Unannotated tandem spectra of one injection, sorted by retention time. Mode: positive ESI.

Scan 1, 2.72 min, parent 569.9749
mass      Rel. Int.
120.0797  100
219.1473  66
217.1325  35
247.1415  34
169.0966  32
227.1013  31
245.1232  24
186.1217  22
129.1015  19
121.0832  18
199.1062  13
220.1528  12
141.1021  12
464.2529  11
169.1276  10
133.0574  10
458.2466  9
211.1485  9
358.1969  9
357.2105  8
471.2224  7
218.1334  7
228.1048  7
496.2791  6
299.1980  6
507.7719  6
183.1125  6
520.2437  6

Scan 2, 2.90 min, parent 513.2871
mass      Rel. Int.
245.1122  100
342.1776  33
455.2607  32
217.1313  18
209.0942  18
86.0950   16
456.2684  13
199.1431  12
246.1182  11
227.1116  10
358.2184  10
195.1120  9
472.2969  9
214.1374  9
148.0590  8
355.1607  7
185.1670  7
183.1465  7
460.2238  7
211.1429  7
427.2626  7
175.1229  7
167.1149  6
171.1479  6
356.1671  6
240.9965  6
266.1155  5
129.0948  5

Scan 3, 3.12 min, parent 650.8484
mass      Rel. Int.
230.1138  100
201.1223  38
300.1883  18
136.0748  13
365.2161  13
609.3359  12
86.0969   11
337.2238  9
231.1192  8
217.1337  8
399.1999  8
252.1346  8
610.3344  7
155.0834  7
507.2747  7
152.0596  7
301.1923  7
532.3203  7
623.0456  7
610.3631  6
121.0804  6
134.0653  6
553.3507  6
562.3102  5
261.1171  5
417.2652  5
628.8980  5
330.1775  5

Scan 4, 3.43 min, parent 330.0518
mass      Rel. Int.
140.9847  100
293.0695  96
311.0892  94
226.9688  90
194.0217  88
269.0895  85
199.0297  83
247.7206  83
174.1505  79
256.8756  79
269.1195  77
177.9781  73
301.0861  71
119.0252  67
226.0231  63
156.0115  62
262.9826  62
288.8904  62
199.9257  54
240.9274  46

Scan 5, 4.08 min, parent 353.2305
mass      Rel. Int.
353.2281  100
351.2134  13
136.9324  12
253.1146  10
90.9790   10
134.9552  9
139.1102  9
235.1322  9
289.1103  9
78.9656   8
84.0801   8
225.1624  8
131.0848  8
177.1325  8
236.8880  8
274.9385  7
333.1729  7
257.1089  7
293.1780  7
93.0707   7
335.2153  7
123.0820  7
351.1794  6
198.1541  6
200.1501  6
211.1508  6
305.9572  6
308.8936  6

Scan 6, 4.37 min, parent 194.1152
mass      Rel. Int.
135.0450  100
107.0502  41
169.1314  13
154.0738  13
98.9875   12
140.0354  10
107.0742  10
121.0403  9
134.9399  8
136.0471  7
95.0488   7
83.0470   7
124.1104  6
154.9299  6
169.0277  4

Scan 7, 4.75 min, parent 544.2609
mass      Rel. Int.
544.2651  100
263.1124  14
348.9467  11
524.8651  11
120.0786  11
444.7666  11
201.1264  10
363.2650  10
509.0406  9
234.9266  9
320.1504  9
387.9508  9
208.9183  8
189.0820  8
274.2707  7
189.0396  7
362.8638  7
238.8913  7
437.0894  7
346.8183  6
516.8138  6
238.1072  6
411.9689  6
363.9565  6
461.1679  6
465.2114  5

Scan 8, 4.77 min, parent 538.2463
mass      Rel. Int.
538.2488  100
520.2440  33
128.9504  15
522.2344  15
124.9394  13
503.2295  12
521.2477  11
145.0908  10
200.9496  10
200.1329  9
123.0405  9
424.8295  8
207.0219  8
214.9464  8
502.2312  8
354.0508  8
166.0614  7
268.9185  7
342.8019  7
350.2726  7
130.0366  7
84.0800   7
348.9058  6
350.9933  6
476.2618  6
263.1016  6
417.1860  6
164.9290  6

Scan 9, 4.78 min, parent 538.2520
mass      Rel. Int.
538.2512  100
520.2397  53
502.2364  26
521.2294  13
234.9529  10
365.7440  10
408.7636  10
428.0138  10
210.9326  9
387.8175  9
90.9752   8
532.0659  8
214.9160  8
521.1757  8
322.8937  7
371.1431  7
520.0314  7
304.1041  7
524.2527  7
503.2531  7
328.1576  6
385.3138  6
158.9634  6
447.8250  6
312.8138  6
502.1688  6
362.1768  5

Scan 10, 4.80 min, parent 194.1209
mass      Rel. Int.
135.0430  100
107.0483  63
194.1222  11
154.0816  11
108.0507  10
133.0588  10
175.0283  9
134.9267  8
177.0991  8
117.0343  7
110.0583  7
114.9479  7
78.0430   7
123.0531  6
180.0631  6
136.0438  5
122.0190  4

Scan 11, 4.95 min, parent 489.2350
mass      Rel. Int.
431.2781  100
453.2592  52
465.2525  36
80.9463   36
429.2319  25
433.2390  24
447.2393  20
466.2556  18
432.2786  16
411.2158  15
454.2617  14
238.9318  9
483.2686  9
337.2523  8
383.1524  8
438.7455  7
449.3044  7
81.0673   7
91.0517   7
439.2336  7
227.1696  6
337.1849  6
303.1177  6
323.1244  6
449.2648  6
379.1878  6
467.2534  5
146.1040  5

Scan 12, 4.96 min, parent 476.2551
mass      Rel. Int.
355.2634  100
465.2519  93
447.2417  53
432.2769  51
431.2749  34
356.2679  25
429.2319  23
467.2554  20
433.2852  19
439.2371  17
466.2544  16
412.4219  15
473.3012  15
239.1823  13
373.2717  13
263.2024  12
383.7496  12
299.2051  11
357.2727  11
138.0552  10
245.1573  10
434.2812  9
445.1902  9
469.2511  9
430.1894  8
260.1848  8
360.2184  7
397.2484  7

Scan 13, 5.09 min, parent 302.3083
mass      Rel. Int.
302.3064  100
284.2889  13
106.0851  11
202.8815  9
266.0463  6
105.0720  6
274.8981  5
88.0746   5
238.9994  5
258.2763  5
153.9655  5
167.0777  5
180.9958  5
240.8840  4
132.9902  4
285.2980  4
251.0163  4

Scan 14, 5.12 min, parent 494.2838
mass      Rel. Int.
494.2825  100
473.2878  16
184.8932  11
325.2035  11
308.8704  10
335.2213  10
274.8507  9
426.2024  9
274.9261  8
244.1637  8
342.0652  8
237.1116  8
345.1025  8
270.8979  8
241.0966  7
331.8351  7
304.8557  7
446.2560  6
434.3002  5
473.0621  5

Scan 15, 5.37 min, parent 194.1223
mass      Rel. Int.
135.0437  100
107.0479  34
77.0390   13
136.0506  12
138.1007  7
95.0469   6
84.9369   6
97.0251   6
116.9317  5
140.0213  5
188.9207  5
149.0248  3
113.8709  3

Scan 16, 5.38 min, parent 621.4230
mass      Rel. Int.
540.0066  100
477.9886  56
558.0159  47
455.9842  29
393.9740  25
415.9684  21
413.9730  20
475.9908  19
457.9813  15
331.9510  12
351.9599  10
541.0059  10
289.9376  9
287.9468  9
269.9413  9
478.9848  8
349.9633  8
621.4165  8
290.9230  7
267.9403  6
391.9744  6
353.9532  6
191.9547  6
125.9896  6
309.9510  5
333.9569  5
248.9134  5
185.9450  5

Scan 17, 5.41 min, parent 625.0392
mass      Rel. Int.
622.0284  100
623.0305  18
540.0079  14
477.9877  7
393.9702  5
558.0170  5
455.9836  3
621.9612  3
289.9456  2

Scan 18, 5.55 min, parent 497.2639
mass      Rel. Int.
437.1936  100
438.1999  23
185.0123  16
143.0021  11
98.9747   8
161.0136  8
290.9510  8
414.1632  7
84.0612   7
134.9477  7
123.0798  6
86.0572   6
162.9280  6
229.0539  6
472.2916  6
124.9927  6
180.0679  6
250.9140  6
288.1279  6
375.4007  6
453.0876  6
467.2271  5
83.0592   5
221.0273  5
289.0795  5
439.1902  5
90.9770   5
253.8182  5

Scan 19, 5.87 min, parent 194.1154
mass      Rel. Int.
135.0423  100
107.0478  55
154.9411  13
79.0568   13
78.0446   12
170.9599  10
149.1084  8
140.9652  8
107.9274  7
108.0476  6
180.9053  5

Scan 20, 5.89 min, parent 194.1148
mass      Rel. Int.
135.0442  100
107.0492  36
108.0535  19
105.9470  15
136.0470  15
136.0735  12
77.0376   11
123.9692  11
149.1133  10
134.9984  10
152.9510  9
121.0269  8
174.0734  7
135.0838  5

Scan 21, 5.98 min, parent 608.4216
mass      Rel. Int.
357.2798  100
358.2793  19
449.2564  19
431.2414  12
467.2683  12
450.2586  12
261.1821  11
339.2638  11
359.2860  7
244.2132  6
412.7737  5
249.1905  5
104.1091  5
561.2175  5
432.2324  5
243.2055  5
393.3860  4
145.0948  4
590.4078  4
460.3081  4
161.1310  4
437.2604  4
284.2070  4
413.2796  4
590.9117  4
107.0861  4
91.0527   3
358.7610  3

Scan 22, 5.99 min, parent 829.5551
mass      Rel. Int.
437.2639  100
438.2663  39
437.1906  27
184.0722  18
415.2798  12
438.1987  6
829.5522  6
439.2680  4
495.2214  4
436.2564  4
455.2697  3
827.5544  3
435.2475  3
185.0838  3
357.3005  3
416.2779  3
683.1008  2
439.2143  2
436.1985  2
746.9899  2
432.2680  2
775.5279  2
86.0966   2
223.1307  2

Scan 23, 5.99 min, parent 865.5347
mass      Rel. Int.
473.2404  100
474.2495  20
437.2616  19
475.2363  18
80.9485   17
476.2361  8
573.2388  6
438.2672  6
524.5524  4
82.9443   4
418.2030  3
439.2638  3
741.3870  3
695.4018  3
472.1969  3
454.1659  2
433.2918  2
471.2442  2
308.0566  2
413.2345  2
417.1719  2
593.2174  2
767.1631  2
819.4648  2
478.2978  2
415.3053  2
416.2527  2
476.3003  2

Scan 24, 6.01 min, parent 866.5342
mass      Rel. Int.
473.2415  100
475.2387  49
474.2428  30
437.2597  20
80.9460   6
82.9460   5
476.2359  4
478.2943  4
190.1642  4
476.2018  3
438.2659  3
115.0889  3
184.0691  3
389.2318  3
427.1873  3
439.2597  3
628.2928  3
314.1999  3
532.6346  3
450.2573  3
473.1657  3
337.2809  3
158.9622  3
329.1764  3
710.1882  3
463.9887  2
464.0126  2
489.2434  2

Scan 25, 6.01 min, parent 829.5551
mass      Rel. Int.
437.2630  100
438.2661  45
437.2023  13
184.0713  10
415.2839  6
829.5538  5
437.1490  4
635.3784  4
755.5394  4
762.4602  4
438.1891  3
341.0521  3
808.9043  3
226.9506  3
455.2851  3
435.2531  3
758.5115  3
264.2666  3
439.2638  3
498.2862  3
693.9854  3
469.9593  2
185.0762  2
727.3138  2
494.2914  2
611.8882  2
450.2666  2
723.3365  2

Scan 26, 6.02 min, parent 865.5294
mass      Rel. Int.
473.2412  100
475.2398  48
474.2407  44
437.2618  40
80.9451   25
438.2621  12
226.9540  10
476.2359  6
476.2647  6
825.5364  6
834.6835  5
602.2118  5
472.2621  5
415.2675  4
345.3169  4
129.0998  4
209.0938  4
541.2177  4
823.5117  4
824.5299  4
826.5598  4
614.9129  3
751.0898  3
797.1066  3
413.2357  3
471.2075  3
816.4747  3
532.2960  3

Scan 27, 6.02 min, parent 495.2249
mass      Rel. Int.
437.2587  100
438.2743  34
495.2204  22
431.2382  12
402.1760  12
433.2710  12
109.0656  10
434.2863  9
431.7463  7
163.1045  7
326.8533  7
413.1849  7
439.2619  7
220.9296  7
358.2742  7
450.2741  7
264.2637  6
341.1458  6
109.1037  6
456.2839  6
468.2735  6
123.1160  6
357.2806  6
309.0273  5
432.2473  5
416.2819  5
413.3417  4

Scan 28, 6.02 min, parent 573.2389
mass      Rel. Int.
437.2681  100
505.2425  19
438.2716  10
141.1137  9
371.0571  8
450.7485  8
516.5673  8
431.2517  7
311.9408  7
439.2746  7
182.0106  6
209.0723  6
479.2557  6
257.8586  6
227.1240  5
525.0343  5
450.2642  5
357.2798  5
509.2144  5
529.1868  5
546.1730  5
271.9269  5
443.2226  5
449.2592  5
433.3156  4
416.2918  4
549.2504  4

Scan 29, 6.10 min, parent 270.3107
mass      Rel. Int.
270.3147  100
186.2181  17
135.1187  8
194.0785  8
238.0091  6
95.0840   6
195.1171  6
109.0988  5
86.0626   5
111.1110  5
216.8925  5
196.9430  5
102.1284  5

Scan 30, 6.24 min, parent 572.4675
mass      Rel. Int.
572.4694  100
128.9500  18
437.1818  18
86.0958   15
164.9263  14
174.9542  10
374.9049  10
104.1024  9
232.9022  9
459.2427  9
216.9320  9
188.9841  9
90.9740   9
322.8857  8
506.2474  8
158.9541  8
496.9387  8
132.0996  7
177.0493  7
569.5786  7
570.4631  7
254.8995  7
461.2193  6
382.1980  6
431.2299  6
252.8911  6
377.0588  6
206.9085  5

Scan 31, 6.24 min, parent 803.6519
mass      Rel. Int.
184.0730  100
185.0765  15
158.9627  12
737.5413  8
226.9542  8
86.1004   8
334.9251  6
404.9091  6
716.1293  5
352.9135  5
455.9631  5
104.1065  5
459.2565  5
128.9540  5
341.2945  5
749.5072  5
175.0338  4
177.0487  4
299.9575  4
337.9978  4
408.9233  4
136.9677  4
204.0943  4
297.1654  4
452.7660  4
755.4854  4
385.1778  4
323.9979  4

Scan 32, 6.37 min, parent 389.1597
mass      Rel. Int.
247.0445  100
229.0329  79
323.0739  62
305.0648  45
211.0264  42
287.0535  31
91.0548   30
184.8866  28
306.0646  23
269.0489  22
247.0132  21
307.0577  18
213.0240  17
248.0480  16
250.0598  15
249.0500  12
324.0762  12
81.0651   11
321.1974  11
86.0924   10
323.2131  10
271.0207  10
387.1719  10
289.0274  9
145.0255  8
199.0252  8
217.0859  8
139.0769  8

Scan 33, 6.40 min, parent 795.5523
mass      Rel. Int.
795.5490  100
226.9522  36
90.9770   27
158.9675  18
601.0419  15
385.1816  14
175.1201  13
86.0924   11
93.0710   11
513.1629  11
657.2893  11
449.1642  11
543.7519  11
730.8086  10
109.0985  10
546.1917  10
336.8401  9
463.7321  9
284.9822  9
388.8442  9
316.1976  8
692.8306  8
791.4576  8
140.0664  8
534.9745  8
127.1467  7
255.0794  7
303.1999  7

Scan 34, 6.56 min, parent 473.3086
mass      Rel. Int.
473.3116  100
200.9518  48
471.3409  31
416.3298  12
310.9881  12
106.0738  11
226.9542  10
415.3000  9
162.1383  8
203.0643  8
405.1995  7
206.9119  6
197.1290  6
202.1073  6
260.0894  5

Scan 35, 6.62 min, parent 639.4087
mass      Rel. Int.
639.4086  100
636.4483  14
336.9257  13
496.8299  13
623.1649  13
251.1298  12
301.2074  11
377.2397  11
513.0673  11
322.8391  11
343.1337  10
557.4313  9
621.6329  9
260.8739  9
200.9540  9
327.0477  9
409.7096  9
366.9396  8
378.9118  8
612.5128  8
185.8820  8
637.3118  8
242.1946  7
262.9003  7
464.9286  7
102.1270  7
365.1395  7
441.0167  7

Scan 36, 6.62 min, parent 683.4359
mass      Rel. Int.
683.4280  100
140.0662  10
245.1283  8
313.1386  8
227.0049  7
364.8798  7
546.2710  7
487.2834  7
186.0745  7
346.7852  7
459.1020  6
646.9763  6
651.4021  6
391.2775  6
548.2036  6
296.9894  6
341.2408  6
344.8708  6
408.9041  6
410.8680  6
254.8967  6
226.9468  5
278.2820  5
616.3637  5
216.9235  5
281.2444  5
121.0642  5
598.8228  5

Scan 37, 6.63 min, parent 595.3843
mass      Rel. Int.
595.3826  100
252.8757  17
184.8875  16
200.9537  16
158.9628  12
190.9221  7
562.8593  7
259.1263  7
320.8543  6
446.7162  6
263.2013  6
340.3593  5
216.9190  5
483.7645  5
436.0083  5
102.0897  5
278.2027  5
345.2494  5
226.9485  4
577.1710  4
188.9878  4
194.1120  4
254.8708  4
120.0069  4
253.8679  3
539.1773  3
280.9184  3
348.7870  3

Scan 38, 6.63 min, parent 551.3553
mass      Rel. Int.
551.3586  100
264.2691  13
265.0873  11
345.1745  10
485.2965  10
180.1089  10
262.2109  10
200.9519  10
466.2662  10
493.9309  9
295.0670  9
312.2935  9
331.2161  9
237.0774  8
346.7892  8
279.1306  7
195.0965  7
260.0572  7
264.0862  7
190.9392  7
383.7610  7
345.2370  6
415.2617  6
503.2657  5

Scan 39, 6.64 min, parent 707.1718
mass      Rel. Int.
707.1640  100
184.0737  68
200.9596  22
226.9532  16
232.9089  15
158.9570  14
264.2632  14
377.2544  13
242.8470  13
227.9515  12
115.0733  11
296.9910  11
430.9143  11
124.9975  10
242.9405  9
264.9242  9
83.0595   9
565.3394  9
174.9528  8
264.2890  8
566.5223  8
703.6754  8
190.9399  8
341.3116  8
148.0318  8
263.8079  8
90.9758   7
291.9028  7

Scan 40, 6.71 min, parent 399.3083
mass      Rel. Int.
399.3085  100
184.0732  16
264.2662  9
121.0985  8
86.0923   8
379.3051  8
128.9548  7
197.1135  6
315.8080  6
193.0435  6
265.2639  6
345.3001  5
343.2183  5
219.0674  4
311.2991  4
298.2649  4

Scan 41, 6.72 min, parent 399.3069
mass      Rel. Int.
399.3086  100
323.2421  6
202.1285  6
134.1026  5
128.9538  5
184.0693  5
229.1179  5
264.2646  4
193.1263  3

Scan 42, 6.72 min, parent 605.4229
mass      Rel. Int.
200.9514  100
605.4220  48
336.9298  15
179.1513  11
271.0650  11
128.9525  11
358.8645  10
489.2542  10
198.9930  9
190.9376  8
469.0179  8
175.9992  8
603.4149  8
374.8474  7
535.3170  7
603.2309  7
264.9342  7
292.2538  7
268.2009  6
531.2718  6
135.0043  6
271.0181  6
304.1195  6
337.1614  6
291.1225  6
571.3514  6
271.2392  6
122.0656  5

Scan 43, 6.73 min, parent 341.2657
mass      Rel. Int.
341.2663  100
184.8881  13
169.0819  12
156.1730  9
94.0738   9
91.0516   9
85.0867   9
121.1039  9
82.0736   8
125.0964  8
314.2046  8
95.0494   8
95.0854   8
100.1107  8
151.1466  8
96.0879   7
129.1011  6
86.0578   5
168.0584  5
163.1445  5

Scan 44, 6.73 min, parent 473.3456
mass      Rel. Int.
473.3466  100
200.9527  12
428.3793  7
200.8389  6
297.2589  6
366.1313  5
439.2183  5
90.9743   5
411.2573  5
289.0883  4
417.2963  4
226.9483  4
224.9084  4
404.1475  4
416.2655  4
288.9369  4
301.8717  3
452.3097  3

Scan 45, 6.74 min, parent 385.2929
mass      Rel. Int.
385.2915  100
184.8867  13
87.0922   4
252.8773  4
383.2809  4
325.2390  4
264.2688  4
382.3183  4

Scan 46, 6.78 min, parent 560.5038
mass      Rel. Int.
560.5050  100
226.9489  16
90.9756   14
120.0779  9
230.9683  9
230.9885  9
158.9608  8
184.8930  7
226.8801  7
503.3462  7
513.3602  7
277.1055  6
411.2557  6
558.3673  6
163.1076  6
499.1331  6
510.3937  6
264.2609  5

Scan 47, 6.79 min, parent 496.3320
mass      Rel. Int.
158.9626  100
226.9516  97
90.9762   50
496.3271  25
227.9557  14
83.0571   12
105.0695  9
494.2237  7
132.9836  6
353.2765  6
133.0637  6
362.9241  5
493.2472  5
135.1110  5
228.2268  5
381.3008  5
488.3474  5
380.8994  4
453.2531  4
236.2386  4
452.3192  4
454.2635  4
494.4484  4
160.0400  3

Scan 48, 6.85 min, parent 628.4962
mass      Rel. Int.
560.5023  100
561.5141  25
226.9469  22
218.9228  16
625.2916  13
216.9157  12
237.1052  8
550.5557  8
294.9371  7
188.0695  7
302.1801  7
625.4026  7
200.9577  6
271.1996  6
311.3000  6
626.3977  6
285.7933  6
358.3535  6
458.3160  6
591.4445  6
90.9773   6
294.8613  6
569.1287  6
628.4883  6
299.1220  6
200.0092  6
223.0696  6
354.8901  6

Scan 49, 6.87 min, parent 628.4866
mass      Rel. Int.
560.5018  100
561.4981  43
264.2673  13
226.9527  12
90.9767   12
491.2310  9
614.8784  9
562.5032  8
158.9690  8
625.6406  7
298.2504  7
552.8958  6
339.0067  6
172.9561  6
176.0645  6
353.8045  6
382.3169  6
502.4803  6
626.5704  6
423.2079  5
559.5850  5
177.0120  5
195.1138  5
229.0570  5
341.2389  5
91.9790   5
310.1078  5
447.2382  5

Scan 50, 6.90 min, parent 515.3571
mass      Rel. Int.
515.3599  100
283.2647  28
256.2641  21
512.5030  11
102.0924  9
207.0964  8
399.3656  8
208.9573  8
91.0512   7
106.9469  7
447.2864  7
241.0301  7
488.3657  7
177.0865  7
295.0949  7
513.4033  7
257.2626  6
284.2675  6
457.3284  6
513.4965  6
375.1442  6
343.1489  5
278.1734  5
301.2138  5

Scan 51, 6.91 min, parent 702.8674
mass      Rel. Int.
226.9519  100
158.9622  25
184.0704  15
90.9762   14
362.9251  10
430.9109  8
560.5051  7
700.9398  5
226.8848  4
633.3529  3
563.5293  3
185.0865  3
227.9663  3
294.9385  3
227.9516  3
480.2120  3
367.2183  3
377.2379  3
124.9969  3
91.9783   3
294.8586  3
150.9321  3
362.8500  3
700.4410  3
242.9436  2
493.7599  2
527.3336  2
355.0722  2

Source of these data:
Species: Cutibacterium acnes
Instrument: maXis
Preparation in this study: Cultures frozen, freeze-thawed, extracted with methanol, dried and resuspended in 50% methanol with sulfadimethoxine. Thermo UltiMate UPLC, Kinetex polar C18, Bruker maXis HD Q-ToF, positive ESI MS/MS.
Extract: methanol
Material: bacterial culture
Method: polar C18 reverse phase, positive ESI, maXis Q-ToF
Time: 72 h anaerobic incubation
Strain: Propionibacterium acnes HL110PA3
Medium: fecal culture medium with bile salts
Project: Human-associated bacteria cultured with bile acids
